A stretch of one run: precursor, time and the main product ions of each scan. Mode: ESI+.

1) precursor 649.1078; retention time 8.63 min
MZ	norm. int.
649.1049	999
647.4797	732
646.4315	216
391.2501	182
647.5756	182
645.4422	169
233.1765	165
257.1615	165
117.0905	161
596.4460	161
207.1300	144
388.2349	144
646.5532	144
264.1749	135

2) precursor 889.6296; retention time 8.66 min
MZ	norm. int.
889.6267	999
885.6046	110
886.1456	70
233.1612	68
478.4541	66
887.6336	66
572.3981	62
225.1719	60
256.1612	60
313.9099	60
886.6545	60
164.1521	59
887.7355	59
855.8124	57

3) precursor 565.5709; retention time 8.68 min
MZ	norm. int.
282.2794	999
565.5677	669
311.3156	497
310.3093	358
244.1604	178
309.3275	136
563.4578	134
299.3127	131
563.4051	121
282.2039	116
327.3362	106
248.1568	98
300.3106	95
125.0053	93

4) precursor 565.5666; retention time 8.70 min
MZ	norm. int.
565.5631	999
310.3098	463
282.2787	316
299.3083	178
281.2946	143
562.4117	122
563.4304	109
283.2884	85
563.3731	85
99.0978	58
327.3403	55
273.1880	50
175.1322	48
302.2155	47

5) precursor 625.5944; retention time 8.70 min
MZ	norm. int.
622.0276	999
623.0322	270
540.0066	122
624.0327	61
245.9384	53
393.9697	47
477.9887	43

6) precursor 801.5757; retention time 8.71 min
MZ	norm. int.
801.5694	999
798.5553	102
799.5537	84
175.1314	71
799.6088	70
797.5364	68
795.5292	53
157.1216	50
364.2910	49
797.5873	46
270.2297	44
453.7334	42
799.1351	41
99.0810	40

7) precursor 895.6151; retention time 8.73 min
MZ	norm. int.
895.6085	999
893.6569	145
892.6152	136
893.1407	128
892.6950	114
418.2978	111
782.2496	103
725.0318	97
85.0384	95
813.1207	95
893.5896	95
409.1365	92
843.6901	92
364.7845	89

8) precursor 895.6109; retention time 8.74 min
MZ	norm. int.
895.6148	999
893.5966	110
893.6693	102
186.1289	97
233.1673	90
892.5875	88
893.1262	86
195.1456	79
754.9773	66
345.2342	62
229.1622	58
299.2398	58
306.2339	58
815.5640	57

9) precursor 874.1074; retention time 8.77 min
MZ	norm. int.
874.1015	999
871.6461	209
872.6042	201
869.5912	165
214.1369	154
871.1140	146
157.1200	132
531.3615	132
447.3138	121
872.1284	121
173.1224	117
870.6324	117
249.9064	113
381.7370	113

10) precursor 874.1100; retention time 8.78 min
MZ	norm. int.
874.1043	999
872.5903	107
175.1344	105
870.2766	103
871.6496	100
373.2407	85
862.6207	83
453.2998	81
286.8508	79
871.1248	79
407.3051	70
705.5231	70
871.5913	68
417.2739	66

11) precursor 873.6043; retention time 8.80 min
MZ	norm. int.
873.5983	999
871.6323	126
869.6231	82
870.6014	74
871.2530	61
871.1122	57
101.0963	55
291.2297	54
233.1747	53
872.0814	47
371.2101	45
177.1196	44
869.5294	43
358.2654	42

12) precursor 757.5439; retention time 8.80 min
MZ	norm. int.
757.5385	999
117.0885	170
754.5370	125
87.0424	108
251.1882	94
753.5119	92
361.2395	90
175.1378	87
349.2568	87
755.4822	85
411.3615	80
755.5535	80
113.1392	78
138.0787	78

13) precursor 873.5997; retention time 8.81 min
MZ	norm. int.
873.5965	999
137.1066	98
108.0886	84
871.5786	82
870.5823	67
871.6536	67
870.6299	64
175.1329	63
245.1698	59
226.1665	56
291.2091	56
403.2231	56
679.4593	56
869.6154	55

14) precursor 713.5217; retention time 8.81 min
MZ	norm. int.
713.5161	999
711.4665	98
179.1948	66
332.2220	64
631.9052	64
711.5784	64
667.2432	61
473.3441	57
577.4648	57
137.1333	55
117.0889	54
453.2661	54
186.1241	52
191.1236	52

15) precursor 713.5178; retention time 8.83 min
MZ	norm. int.
713.5178	999
711.5092	187
180.1060	61
575.5009	51
419.2554	49
310.3322	48
710.5571	44
526.7370	42
186.1258	40
369.9044	39
710.5175	39
87.0457	38
229.1402	38
710.4478	38

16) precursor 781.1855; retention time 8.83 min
MZ	norm. int.
781.1880	999
372.1045	247
779.5491	235
778.5771	218
777.5529	184
357.0535	155
226.0408	145
445.1237	116
301.0573	114
447.1135	109
286.0067	104
165.0605	99
299.0825	97
567.4089	95

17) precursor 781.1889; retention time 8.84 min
MZ	norm. int.
781.1858	999
777.5605	203
779.2202	161
175.1326	144
357.0656	144
225.0430	126
778.5254	124
779.5667	120
778.5641	116
429.0903	113
372.0987	111
99.0803	100
190.0952	100
777.2223	100

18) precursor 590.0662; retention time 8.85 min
MZ	norm. int.
587.5470	999
590.0696	530
588.5542	301
587.3062	168
108.0877	146
587.3841	127
282.2784	108
531.2505	105
489.4002	102
312.2356	97
281.2927	88
131.0896	86
278.2180	83
407.3053	83

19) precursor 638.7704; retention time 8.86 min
MZ	norm. int.
636.5007	999
635.4503	972
636.4241	891
243.1621	864
324.2273	864
399.3593	864
285.8177	837
344.9012	837
622.4921	837
109.0205	783
95.0825	756
180.1227	756
215.1698	756
398.9629	756

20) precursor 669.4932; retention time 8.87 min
MZ	norm. int.
669.4958	999
667.5078	177
666.4487	114
255.1249	110
93.0681	70
667.1840	70
368.9232	68
649.5196	66
317.1689	64
666.9526	64
412.2535	62
662.4454	60
85.1020	58
238.1453	58

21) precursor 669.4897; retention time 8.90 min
MZ	norm. int.
669.4938	999
667.4960	172
667.4402	153
666.4564	137
233.1728	97
219.1648	81
666.9559	73
413.2615	65
358.2523	64
395.2533	64
161.1199	62
154.0855	60
335.1163	60
284.8122	59

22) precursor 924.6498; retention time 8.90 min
MZ	norm. int.
924.6440	999
922.0067	332
922.0862	116
922.9971	108
147.1176	97
761.6006	97
453.9616	91
868.5685	89
590.1183	83
786.8105	83
264.0230	80
766.5101	80
921.9257	80
262.0602	77

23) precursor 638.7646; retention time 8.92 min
MZ	norm. int.
638.7630	999
195.1472	155
635.4421	150
199.1714	141
114.0671	109
101.0803	98
579.5421	98
161.1250	95
117.0917	92
282.2807	92
351.3501	92
282.1850	89
302.8226	89
87.0489	86

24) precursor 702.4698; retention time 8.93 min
MZ	norm. int.
702.4740	999
115.0767	200
281.8509	183
700.4845	150
699.4920	137
87.0456	123
233.1772	120
417.2187	112
157.1111	110
651.9465	104
700.5496	101
178.9002	99
660.6823	99
698.9872	99

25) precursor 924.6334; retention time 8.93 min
MZ	norm. int.
922.0086	999
360.7533	285
166.1288	172
418.2946	166
844.6086	166
923.0396	166
217.1679	161
275.1561	161
866.5991	161
266.1823	150
281.0558	150
353.7874	150
559.3968	150
469.3230	145

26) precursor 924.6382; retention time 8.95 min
MZ	norm. int.
924.6344	999
922.0162	243
175.1320	128
273.1931	120
866.9322	97
669.4249	81
842.5359	69
473.3261	67
522.7390	67
622.4178	67
360.7566	65
559.3814	65
922.6522	65
923.0141	65

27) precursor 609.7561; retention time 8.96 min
MZ	norm. int.
588.5391	999
606.5959	922
108.0857	776
233.1741	708
329.2347	495
505.3360	456
589.5175	437
157.1202	427
607.6018	427
195.8034	398
387.2811	378
305.8799	369
447.2855	369
526.1487	369

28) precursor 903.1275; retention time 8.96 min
MZ	norm. int.
903.1202	999
117.0913	188
901.6115	188
900.1414	141
901.1503	138
737.4933	127
175.1288	109
900.6861	98
233.1733	89
83.0838	86
547.3822	84
251.1472	79
291.2115	79
606.3805	79

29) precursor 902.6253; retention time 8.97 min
MZ	norm. int.
902.6227	999
115.0789	135
900.6142	88
901.0980	66
900.2341	63
899.1392	61
900.2934	58
857.5585	57
404.2834	54
117.0903	52
322.0557	52
389.2498	52
143.0812	51
900.9504	51

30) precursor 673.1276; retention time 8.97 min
MZ	norm. int.
673.1212	999
108.0871	299
175.1342	217
669.5449	217
670.4893	198
651.0798	176
411.3031	165
671.4864	153
669.4001	146
195.1470	138
338.2069	138
425.3730	138
671.4426	138
636.1925	135

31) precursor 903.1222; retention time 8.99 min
MZ	norm. int.
903.1226	999
901.6171	165
900.6539	107
900.1467	86
621.4119	57
899.6227	51
215.1412	49
233.1741	48
900.2776	48
603.3756	46
679.4841	42
181.0768	41
319.2186	41
882.5164	41

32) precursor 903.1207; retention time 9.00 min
MZ	norm. int.
903.1276	999
899.6953	109
900.6285	101
899.5935	53
900.1480	51
524.3690	47
900.2964	47
504.3217	42
273.1789	41
387.2305	41
273.2045	38
284.8126	38
280.1536	37
427.2767	37

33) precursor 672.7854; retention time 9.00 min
MZ	norm. int.
672.7851	999
669.4652	141
273.1978	135
185.1197	127
670.5351	119
612.2337	113
148.0421	107
300.1167	107
223.8069	102
647.4280	102
217.1763	96
291.2245	96
257.8308	93
366.2019	93

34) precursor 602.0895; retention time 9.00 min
MZ	norm. int.
411.3629	999
412.3659	467
599.4720	236
81.0302	174
137.1031	160
233.1754	160
413.3695	148
156.1127	139
255.1607	124
505.3349	112
599.7272	112
600.5115	112
195.1338	106
506.3346	100

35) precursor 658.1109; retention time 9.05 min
MZ	norm. int.
658.1119	999
383.3241	133
175.1349	130
344.7006	116
654.4551	107
654.5410	107
373.2343	102
655.9565	102
647.8084	99
162.9022	93
540.3721	93
655.5552	90
656.1832	87
656.4999	87

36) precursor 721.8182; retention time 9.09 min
MZ	norm. int.
719.4043	999
721.8205	640
717.8259	345
719.7161	302
495.3609	252
101.0951	237
137.1105	237
719.5356	237
184.0698	230
367.2004	230
503.3113	230
718.0172	230
718.6212	230
357.2260	223

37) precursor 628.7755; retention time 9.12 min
MZ	norm. int.
190.9004	999
117.0900	514
175.1334	386
173.0893	366
185.1188	366
247.8284	356
496.3406	346
82.9479	336
206.1398	336
235.1578	336
625.4648	336
199.0934	326
244.1687	326
434.2657	316

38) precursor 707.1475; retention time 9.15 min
MZ	norm. int.
707.1399	999
101.0732	142
99.0821	133
339.2482	131
419.2462	125
704.5241	119
351.2190	116
703.4756	105
253.8362	102
306.1938	99
236.1562	97
289.1812	94
179.1100	91
345.2489	88

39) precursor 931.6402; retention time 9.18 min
MZ	norm. int.
931.6495	999
929.6595	105
262.1979	86
877.5650	86
161.1172	73
447.2807	71
774.4907	71
929.1676	71
324.1850	64
724.4490	64
928.1790	62
603.4517	58
605.6743	58
912.7298	58

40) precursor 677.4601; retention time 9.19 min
MZ	norm. int.
677.4538	999
675.5101	349
675.4604	314
117.0944	201
186.1228	169
233.1776	162
667.9818	152
157.1224	141
447.2932	131
166.1217	127
675.9586	127
154.1164	124
311.2425	124
521.6172	124

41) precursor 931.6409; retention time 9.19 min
MZ	norm. int.
931.6437	999
928.5790	55
459.1020	53
930.1374	51
771.4727	49
929.6090	49
339.1803	45
523.0319	44
124.0899	41
619.4392	41
115.0732	40
217.1454	40
488.3190	40
432.7860	38

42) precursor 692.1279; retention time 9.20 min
MZ	norm. int.
692.1325	999
690.4841	222
190.9056	164
179.1437	156
650.4783	156
186.1294	153
689.5084	149
99.0700	134
207.1391	134
547.3508	134
145.1040	127
173.1204	127
233.1788	127
302.7054	124

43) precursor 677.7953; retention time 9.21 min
MZ	norm. int.
677.7976	999
133.0840	325
675.3794	248
264.2616	229
103.0797	211
675.9636	197
166.1367	192
212.1646	174
233.1289	170
534.3203	165
139.0594	156
264.1767	151
259.8318	147
560.3748	147

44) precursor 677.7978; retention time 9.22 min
MZ	norm. int.
675.5037	999
675.4486	774
117.0899	637
675.3427	599
175.1319	512
331.2112	512
268.1801	475
108.0867	462
233.1662	462
396.9217	462
674.7529	462
101.1025	412
197.0807	412
225.1207	400

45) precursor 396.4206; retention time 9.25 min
MZ	norm. int.
396.4215	999
83.0887	84
213.1562	84
377.3338	78
175.1469	70
85.1035	67
149.1304	62
165.1745	62
257.1356	62
201.1661	59
299.2676	56
81.0597	50
182.0466	50
95.0861	48

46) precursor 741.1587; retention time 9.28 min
MZ	norm. int.
739.5118	999
739.5941	661
657.4373	623
738.5211	597
692.8107	571
737.5793	558
667.4241	519
285.2263	467
737.4841	441
157.0670	428
283.2608	415
448.3083	415
118.0954	402
699.4495	402

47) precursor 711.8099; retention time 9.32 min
MZ	norm. int.
711.8098	999
115.0812	183
563.3730	154
186.1263	142
253.8478	139
708.1658	126
359.2461	120
175.1334	113
308.8926	113
708.4755	113
230.1450	107
541.4389	104
709.5877	104
709.8231	104

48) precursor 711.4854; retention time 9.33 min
MZ	norm. int.
711.4849	999
117.0942	323
709.4702	270
680.7189	209
671.4839	183
137.1094	179
115.0716	166
360.8152	166
707.4794	166
235.1610	161
108.0858	153
113.0795	153
253.1934	153
311.2048	148

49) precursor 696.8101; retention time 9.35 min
MZ	norm. int.
696.8022	999
190.9032	424
693.5112	351
113.0657	339
175.1260	309
233.1733	309
395.3742	291
679.4456	272
425.7749	242
298.8775	236
319.8820	230
563.3759	230
223.0572	224
137.1073	218

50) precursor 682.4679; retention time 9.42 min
MZ	norm. int.
682.4695	999
680.5112	721
680.9635	258
679.4897	241
175.1318	235
166.1309	215
679.4340	174
117.0891	168
108.0814	164
264.1640	164
680.0144	158
563.3789	148
426.2871	141
429.5242	137

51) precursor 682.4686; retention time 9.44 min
MZ	norm. int.
682.4597	999
680.5124	365
302.2088	230
117.0897	227
680.9639	221
389.2479	189
373.2169	186
625.3859	170
247.8473	147
503.3122	147
626.3845	144
115.0583	141
159.1313	138
232.1665	128

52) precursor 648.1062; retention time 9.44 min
MZ	norm. int.
648.1073	999
645.4450	121
644.4466	114
495.3272	92
175.1271	84
645.5192	83
181.0821	79
381.9171	79
240.1598	73
283.2645	72
621.4338	70
348.2022	68
389.2552	68
646.1014	68

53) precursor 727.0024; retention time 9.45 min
MZ	norm. int.
727.0046	999
685.4505	285
264.1821	264
725.4743	264
247.8237	217
697.1472	212
724.5192	212
483.3229	207
720.7209	197
669.3878	181
724.5977	176
108.0892	171
175.9576	171
263.1928	171

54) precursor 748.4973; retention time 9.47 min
MZ	norm. int.
748.5078	999
745.8386	684
745.5009	433
746.1673	406
746.8552	209
746.4979	203
697.1363	166
511.6619	145
345.2151	133
746.0175	127
746.7066	127
290.1823	112
505.3517	106
746.2996	103

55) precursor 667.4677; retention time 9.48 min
MZ	norm. int.
330.9885	999
233.1582	918
665.3991	902
664.4806	822
447.3003	806
665.9578	806
665.6898	660
420.2528	628
433.2789	596
642.9698	596
385.1679	580
400.2679	564
255.1790	548
664.3182	548

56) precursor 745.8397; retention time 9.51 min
MZ	norm. int.
745.8371	999
742.4979	183
233.1658	151
743.5740	147
251.1817	141
728.5162	138
743.0701	138
744.2292	124
203.1476	115
660.9620	111
738.4852	111
435.2965	108
475.2956	108
483.3223	105

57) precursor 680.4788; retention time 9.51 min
MZ	norm. int.
677.4334	999
678.5343	881
203.0502	690
117.0904	646
233.1731	588
438.2885	588
677.5190	588
401.2271	544
151.0980	514
677.2140	500
174.0553	485
197.1128	485
377.3534	485
489.3269	485

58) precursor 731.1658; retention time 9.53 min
MZ	norm. int.
731.1653	999
727.4849	268
728.6090	206
175.1315	194
728.5617	167
215.1470	158
87.0416	155
407.2484	155
727.5872	155
729.5673	149
99.0813	143
235.1533	143
729.5178	110
273.0766	104

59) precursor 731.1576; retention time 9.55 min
MZ	norm. int.
731.1595	999
137.1055	155
311.2083	146
728.5106	141
727.5878	138
727.5182	118
489.3242	109
661.4690	106
692.4631	103
729.5247	101
165.0965	92
198.2086	92
302.2040	92
487.6601	89

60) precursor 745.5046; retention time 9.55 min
MZ	norm. int.
745.5044	999
743.5425	394
99.0794	329
117.0917	312
741.5139	300
742.5088	270
742.5746	265
661.4557	253
351.6971	212
569.3508	200
742.4537	194
141.0551	188
313.7104	176
705.8555	176

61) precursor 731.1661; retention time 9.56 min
MZ	norm. int.
731.1658	999
728.7438	316
273.1814	170
115.0748	156
727.5624	140
87.0441	113
679.9244	113
101.0914	111
359.2224	102
204.1478	99
728.9854	99
729.5340	86
714.4644	84
172.1086	81

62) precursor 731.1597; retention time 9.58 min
MZ	norm. int.
731.1634	999
233.1746	158
729.5384	153
728.9927	113
727.1375	92
348.2480	86
223.8065	83
443.3078	83
569.3601	83
518.0084	81
293.1968	79
652.4565	79
668.1339	79
687.8802	79

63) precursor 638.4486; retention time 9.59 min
MZ	norm. int.
638.4501	999
603.4833	190
636.4064	190
635.4282	176
255.1622	171
139.0559	152
636.4719	152
203.0535	143
620.6086	143
635.9662	143
339.2396	138
635.3598	133
239.1041	124
101.0711	119

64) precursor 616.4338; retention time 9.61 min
MZ	norm. int.
616.4404	999
351.9649	507
267.9371	393
243.9405	374
206.9674	365
393.9669	360
540.0143	331
191.9605	265
477.9842	256
291.9624	246
311.9460	246
289.9514	241
247.9359	223
245.9378	208

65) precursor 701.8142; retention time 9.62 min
MZ	norm. int.
701.8066	999
699.8270	261
699.5151	184
175.1333	158
293.8686	135
369.3322	129
698.5696	129
699.5738	126
680.4489	122
323.2115	110
79.0637	106
219.1610	106
484.9088	106
487.3507	106

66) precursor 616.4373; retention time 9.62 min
MZ	norm. int.
616.4340	999
558.0200	391
269.9352	333
540.0049	271
289.9402	230
477.9877	192
455.9825	179
246.9221	172
274.9300	148
496.0144	148
391.9819	144
458.3009	141
475.9851	130
285.9420	127

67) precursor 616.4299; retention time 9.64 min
MZ	norm. int.
616.4342	999
540.0074	684
289.9435	406
274.9355	392
245.9362	374
351.9648	374
411.3594	374
287.9480	315
558.0204	301
309.9495	287
477.9424	228
269.9358	224
247.9360	210
226.9109	201

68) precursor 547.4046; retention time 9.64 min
MZ	norm. int.
305.1372	999
193.0103	201
306.1447	180
323.1486	124
324.1548	104
194.0155	83
545.4135	77
153.0534	70
211.0215	66
506.9547	66
285.2242	58
170.0826	54
363.8354	54
401.0674	54

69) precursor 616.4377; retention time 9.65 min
MZ	norm. int.
616.4359	999
558.0279	199
331.9529	186
613.9655	165
274.9293	158
475.9927	149
411.3605	137
245.9389	126
269.9377	111
540.0005	104
351.9486	102
614.4726	95
413.9756	91
246.9187	82

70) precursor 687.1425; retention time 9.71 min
MZ	norm. int.
687.1359	999
685.4377	289
685.5353	201
108.0871	184
267.1622	154
685.1421	143
387.2289	138
309.1586	132
505.3273	127
602.8752	118
117.0925	116
324.2113	116
685.3513	107
331.2272	99

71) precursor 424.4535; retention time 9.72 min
MZ	norm. int.
424.4510	999
375.9953	101
209.1330	76
422.4379	72
422.2521	61
124.0865	57
199.0856	57
323.0692	51
217.1212	46
253.0701	42
214.9415	40
177.0897	38
353.3329	36
406.3698	36

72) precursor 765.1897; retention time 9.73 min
MZ	norm. int.
765.1899	999
763.4370	354
763.5399	308
762.5035	230
397.2958	198
117.0903	193
745.4695	193
373.2713	189
119.0791	184
761.7490	184
763.1918	180
332.9802	161
456.8093	157
287.1725	152

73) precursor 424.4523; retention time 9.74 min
MZ	norm. int.
424.4514	999
200.1891	81
256.2523	81
284.2785	81
210.8837	73
310.2343	70
422.3365	70
186.1177	63
177.1633	60
181.0575	60
268.0290	57
223.0888	55
254.9877	55
165.1025	50

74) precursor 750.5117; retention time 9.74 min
MZ	norm. int.
750.5081	999
748.0317	468
747.5356	447
747.0171	426
748.8552	419
736.4920	307
747.6976	293
687.4724	279
748.5013	265
311.2918	258
747.9180	251
748.1473	251
101.0605	231
590.3930	231

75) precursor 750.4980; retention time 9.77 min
MZ	norm. int.
747.4951	999
549.0173	704
361.2121	655
335.2381	622
219.1630	606
349.2191	606
747.5407	590
431.0237	557
707.7227	557
748.6157	524
255.1442	508
746.5233	508
747.8327	508
748.1908	508

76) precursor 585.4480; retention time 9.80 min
MZ	norm. int.
585.4475	999
271.0595	60
541.3467	56
443.0123	54
394.8070	50
173.0795	48
211.0953	47
455.3541	45
529.3711	44
582.3015	42
107.0717	41
327.2307	39
421.2118	39
541.2627	39

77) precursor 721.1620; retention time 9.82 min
MZ	norm. int.
721.1619	999
719.4061	735
717.9813	333
718.2222	312
717.2356	295
718.4793	256
717.7282	243
477.3103	214
306.1998	192
717.4816	192
549.3566	188
719.1796	179
108.0940	175
277.7195	162

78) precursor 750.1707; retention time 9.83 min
MZ	norm. int.
750.1750	999
748.5783	213
747.5300	196
137.1007	159
569.9069	159
746.5519	142
748.6188	142
748.0129	122
520.4415	119
138.0327	112
345.0467	112
504.8405	108
244.1699	105
746.4430	105

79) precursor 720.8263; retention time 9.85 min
MZ	norm. int.
720.8282	999
717.4714	351
718.5119	277
158.9726	194
280.1826	194
510.8204	194
385.2661	190
390.2563	185
717.5858	185
117.0913	180
342.2153	180
549.2594	180
717.0532	180
362.9790	176

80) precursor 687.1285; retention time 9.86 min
MZ	norm. int.
687.1369	999
685.4401	174
248.1605	133
683.4477	81
667.4754	73
685.2118	65
175.1319	56
631.0166	52
387.2409	51
345.2401	48
351.2228	48
682.6205	48
684.6962	48
575.4000	46

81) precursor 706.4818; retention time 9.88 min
MZ	norm. int.
706.4832	999
704.0088	261
704.6224	171
226.1680	161
704.5190	158
108.0835	141
674.5582	131
703.5298	127
101.0895	124
688.3306	124
117.0994	121
248.1648	117
703.5827	114
301.2010	111

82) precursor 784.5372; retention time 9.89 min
MZ	norm. int.
784.5306	999
782.5560	360
238.9741	155
782.7822	155
780.5083	144
701.9966	137
438.2870	120
404.2536	117
496.8184	117
679.4662	117
487.8262	113
717.4799	110
441.3060	106
769.5462	106

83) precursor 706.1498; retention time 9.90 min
MZ	norm. int.
706.1454	999
702.9991	158
703.4774	142
389.2497	132
702.1508	120
349.2567	93
159.1422	89
663.4398	87
496.8343	85
703.7972	85
679.4785	83
704.4846	83
704.5930	83
702.5981	81

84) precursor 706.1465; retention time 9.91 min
MZ	norm. int.
706.1520	999
532.6566	122
203.0450	100
185.0973	98
704.4882	94
704.6176	90
667.4582	85
247.8297	79
305.8624	79
291.1525	70
671.1917	70
294.2160	68
506.5845	68
702.5234	68

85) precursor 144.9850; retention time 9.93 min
MZ	norm. int.
121.9661	999
144.9816	313
131.9604	125

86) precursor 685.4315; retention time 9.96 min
MZ	norm. int.
685.4415	999
682.1332	111
367.2386	105
683.3263	105
681.9356	96
329.9183	90
682.6910	87
400.2579	83
87.0418	74
359.2477	68
609.0823	68
368.3199	66
535.2490	66
296.1859	63

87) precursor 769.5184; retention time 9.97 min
MZ	norm. int.
769.5276	999
767.6281	162
765.8051	142
767.8632	139
767.8947	139
470.3192	132
369.2464	126
677.4258	126
766.5055	126
767.5446	126
196.1416	122
767.6028	116
379.0322	109
111.0929	103

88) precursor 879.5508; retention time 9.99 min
MZ	norm. int.
217.1040	999
218.1078	197
822.2479	160
877.2487	143
344.8997	99
823.5614	96
877.1273	75
217.0469	73
817.8768	73
877.9142	73
533.3577	71
699.4890	71
735.4860	71
795.5766	71

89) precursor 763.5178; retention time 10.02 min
MZ	norm. int.
101.0706	999
761.5312	130
706.4990	129
761.2678	124
706.1450	103
763.5212	90
706.8109	81
407.7011	76
387.2572	73
761.4682	73
399.2702	57
474.2725	56
267.1846	53
439.2389	53

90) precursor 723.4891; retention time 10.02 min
MZ	norm. int.
685.4364	999
686.4418	244
663.4555	125
721.1636	110
720.8228	107
721.4903	101
664.4547	74
495.2697	61
551.3277	61
439.2057	45
721.8234	45
687.4412	43

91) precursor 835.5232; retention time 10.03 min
MZ	norm. int.
173.0783	999
174.0796	127
833.2346	107
685.4627	76
831.8976	59
833.5432	59
832.8938	53
685.4326	48
204.9926	47
832.2386	47
833.8846	46
331.1183	44
832.5763	43
438.2762	40
